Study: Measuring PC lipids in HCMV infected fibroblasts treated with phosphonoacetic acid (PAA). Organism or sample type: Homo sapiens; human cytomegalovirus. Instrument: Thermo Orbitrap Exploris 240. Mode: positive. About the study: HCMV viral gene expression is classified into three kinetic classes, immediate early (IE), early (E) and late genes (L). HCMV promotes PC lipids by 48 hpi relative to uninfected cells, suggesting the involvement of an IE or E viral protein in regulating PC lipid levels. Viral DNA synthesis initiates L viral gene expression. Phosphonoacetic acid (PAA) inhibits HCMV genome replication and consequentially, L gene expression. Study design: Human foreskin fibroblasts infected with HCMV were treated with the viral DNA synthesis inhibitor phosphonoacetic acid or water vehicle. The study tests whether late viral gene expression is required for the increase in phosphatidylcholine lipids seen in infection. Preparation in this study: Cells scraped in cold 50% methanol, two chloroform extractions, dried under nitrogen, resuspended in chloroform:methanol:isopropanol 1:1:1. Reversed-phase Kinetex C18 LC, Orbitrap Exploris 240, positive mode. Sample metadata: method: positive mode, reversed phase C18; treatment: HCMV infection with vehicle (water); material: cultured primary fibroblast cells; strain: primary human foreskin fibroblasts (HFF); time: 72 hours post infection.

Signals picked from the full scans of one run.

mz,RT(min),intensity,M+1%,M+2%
306.2904,20.69,6.9e4,-,-
448.3418,20.71,1.1e5,-,-
820.5211,20.71,1.1e5,-,-
626.2824,20.72,1.1e5,-,-
614.4833,20.72,9.9e4,-,-
871.6476,20.74,2.0e5,-,-
835.2393,20.74,8.1e4,-,-
804.6049,20.74,6.8e4,-,-
530.4202,20.77,7.2e4,-,-
394.2226,20.77,6.2e4,-,-
468.8162,20.79,8.1e4,-,-
556.4414,20.79,7.0e4,-,-
738.5495,20.80,1.2e5,-,-
393.0658,20.80,9.5e4,-,-
410.7881,20.82,6.7e4,-,-
318.2444,20.84,1.1e5,-,-
691.4050,20.84,9.2e4,-,-
550.2592,20.84,8.1e4,-,-
476.3732,20.84,8.0e4,-,-
545.4389,20.84,7.3e4,-,-
610.6244,20.87,8.5e4,-,-
304.2287,20.88,8.1e4,-,-
699.2563,20.88,7.7e4,-,-
453.4779,20.88,7.7e4,-,-
220.2060,20.88,7.2e4,-,-
707.4913,20.90,9.2e4,-,-
584.4731,20.90,7.2e4,-,-
438.3786,20.92,7.6e4,-,-
234.1852,20.93,7.6e4,-,-
279.0933,20.95,1.8e5,-,-
324.2467,20.95,9.4e4,-,-
207.1855,20.95,8.9e4,-,-
547.4183,20.95,6.3e4,-,-
719.4364,20.96,1.2e5,-,-
862.6475,20.96,7.8e4,-,-
906.2596,20.96,7.2e4,-,-
562.4018,20.98,9.5e4,-,-
614.4833,20.98,6.7e4,-,-
691.4047,21.00,9.6e4,-,-
724.5341,21.00,8.3e4,-,-
507.4231,21.00,6.6e4,-,-
289.2097,21.01,2.3e5,-,-
467.4934,21.01,1.0e5,-,-
211.1936,21.01,7.7e4,-,-
520.4360,21.03,7.3e4,-,-
687.2017,21.03,7.0e4,-,-
908.2580,21.03,6.5e4,-,-
468.8163,21.03,6.2e4,-,-
363.9439,21.04,1.1e5,-,-
680.7029,21.04,8.7e4,-,-
549.8762,21.04,7.8e4,-,-
738.5497,21.04,6.9e4,-,-
591.4363,21.06,1.1e5,-,-
705.4207,21.06,8.9e4,-,-
510.0521,21.06,6.3e4,-,-
352.8973,21.06,6.2e4,-,-
210.1853,21.08,7.9e4,-,-
422.3263,21.08,7.0e4,-,-
410.7880,21.11,6.3e4,-,-
298.2114,21.12,9.1e4,-,-
574.4465,21.12,7.2e4,-,-
447.3466,21.12,6.2e4,-,-
906.2590,21.14,9.1e4,65,-
589.7596,21.16,1.2e5,-,-
566.8882,21.17,1.0e5,-,-
596.6083,21.17,6.9e4,-,-
453.4778,21.19,9.4e4,-,-
581.8297,21.20,1.3e5,-,-
624.2360,21.20,9.3e4,46,-
236.1726,21.22,7.9e4,-,-
212.2009,21.24,4.1e5,-,-
641.8873,21.25,1.1e5,-,-
753.5683,21.25,1.0e5,-,-
465.8415,21.25,9.6e4,-,-
394.3463,21.25,6.4e4,-,-
547.4182,21.27,7.7e4,-,-
471.4521,21.27,7.3e4,-,-
223.1805,21.29,6.9e4,-,-
560.4306,21.30,2.0e5,-,-
453.3667,21.30,9.7e4,-,-
733.4523,21.30,7.8e4,-,-
230.2114,21.30,7.7e4,-,-
571.9045,21.30,6.9e4,-,-
550.2591,21.30,6.8e4,-,-
424.8400,21.30,6.4e4,-,-
467.8368,21.32,3.2e5,-,-
240.2323,21.32,8.1e4,-,-
251.1641,21.32,6.2e4,-,-
862.6472,21.33,9.0e4,-,-
804.6045,21.33,6.4e4,-,-
815.5851,21.35,8.6e4,-,-
592.4572,21.35,7.7e4,-,-
221.1172,21.35,6.7e4,-,-
540.4466,21.37,8.0e4,-,-
835.2391,21.37,7.6e4,-,-
512.8490,21.37,7.2e4,-,-
468.8164,21.37,6.4e4,-,-
422.3266,21.38,6.6e4,-,-
712.4861,21.38,6.5e4,-,-
237.1961,21.40,9.2e4,-,-
468.8431,21.40,8.2e4,-,-
775.7656,21.40,6.4e4,-,-
410.7878,21.41,9.8e4,-,-
753.5681,21.41,9.5e4,-,-
738.5497,21.41,7.3e4,-,-
471.7956,21.43,1.7e5,-,-
234.1852,21.43,7.7e4,-,-
470.8116,21.45,2.9e5,-,-
300.0722,21.46,8.2e4,-,-
610.6248,21.48,7.4e4,-,-
691.4047,21.48,7.3e4,-,-
578.4412,21.48,6.8e4,-,-
584.4727,21.48,6.6e4,-,-
705.4208,21.49,8.7e4,-,-
515.4238,21.49,6.4e4,-,-
699.2555,21.51,8.1e4,-,-
591.4812,21.51,7.3e4,-,-
210.2045,21.53,2.9e5,-,-
547.4182,21.53,8.5e4,-,-
511.8471,21.54,2.9e5,-,-
298.2113,21.54,9.1e4,-,-
467.3825,21.54,8.2e4,-,-
209.0808,21.54,6.7e4,-,-
481.8890,21.56,5.9e5,-,-
444.4046,21.56,1.1e5,-,-
422.8393,21.56,9.1e4,-,-
303.2253,21.57,4.1e5,-,-
521.7722,21.57,2.3e5,-,-
544.1374,21.57,8.3e4,-,-
550.2589,21.57,7.6e4,-,-
573.8998,21.59,3.3e5,-,-
206.1903,21.59,1.1e5,-,-
738.5494,21.59,1.0e5,-,-
489.3129,21.59,7.0e4,-,-
536.1653,21.59,6.3e4,-,-
467.4934,21.59,6.2e4,-,-
453.7848,21.61,2.3e5,-,-
408.7875,21.61,1.9e5,-,-
872.6508,21.61,1.1e5,-,-
393.0658,21.61,8.6e4,-,-
482.8914,21.62,1.2e5,-,-
820.5215,21.62,1.0e5,-,-
559.4934,21.62,9.4e4,-,-
453.4778,21.62,7.5e4,-,-
251.1641,21.62,6.6e4,-,-
496.4206,21.64,8.1e4,-,-
240.2322,21.64,6.5e4,-,-
379.9165,21.64,6.4e4,-,-
490.3890,21.65,1.5e5,-,-
379.0137,21.65,1.3e5,-,-
318.2444,21.65,9.9e4,-,-
680.7029,21.65,7.6e4,-,-
562.4464,21.67,1.3e5,-,-
709.8749,21.67,7.9e4,-,-
476.3733,21.67,6.5e4,-,-
485.8111,21.67,6.4e4,-,-
285.1538,21.69,1.6e5,-,-
558.4516,21.69,9.9e4,-,-
571.9047,21.69,9.0e4,-,-
556.4415,21.69,9.0e4,-,-
363.7899,21.69,8.8e4,-,-
485.4676,21.69,7.3e4,-,-
438.3786,21.69,7.3e4,-,-
424.8404,21.70,7.6e4,-,-
593.5976,21.72,9.1e4,-,-
626.2820,21.72,7.4e4,-,-
221.1172,21.73,9.5e4,-,-
512.4153,21.73,9.0e4,-,-
258.2701,21.73,6.5e4,-,-
310.2311,21.75,5.0e5,-,-
530.8688,21.75,9.8e4,-,-
266.2227,21.75,8.8e4,-,-
234.1852,21.75,7.3e4,-,-
779.5558,21.75,7.1e4,-,-
738.5493,21.75,7.0e4,-,-
531.8529,21.77,1.6e5,-,-
447.3467,21.77,8.3e4,-,-
533.4393,21.78,9.3e4,-,-
479.8936,21.80,1.3e5,-,-
535.8243,21.83,1.9e5,-,-
432.2802,21.83,1.4e5,-,-
520.3325,21.85,9.2e5,16,-
476.3065,21.85,4.4e5,30,-
876.5316,21.85,2.0e5,34,-
832.5051,21.85,1.4e5,-,-
1068.6467,21.85,1.2e5,-,-
980.5927,21.85,9.0e4,-,-
760.5845,21.85,7.1e4,-,-
564.3587,21.86,9.5e5,18,-
592.3539,21.86,1.8e5,-,-
636.3801,21.86,1.5e5,36,-
920.5569,21.86,1.5e5,-,-
680.4061,21.86,1.4e5,-,-
543.3403,21.86,1.4e5,-,-
1024.6206,21.86,1.4e5,-,-
565.8545,21.86,1.0e5,-,-
608.3851,21.88,6.2e5,20,-
964.5838,21.88,1.3e5,-,-
1112.6716,21.88,1.2e5,53,-
666.3895,21.88,9.9e4,-,-
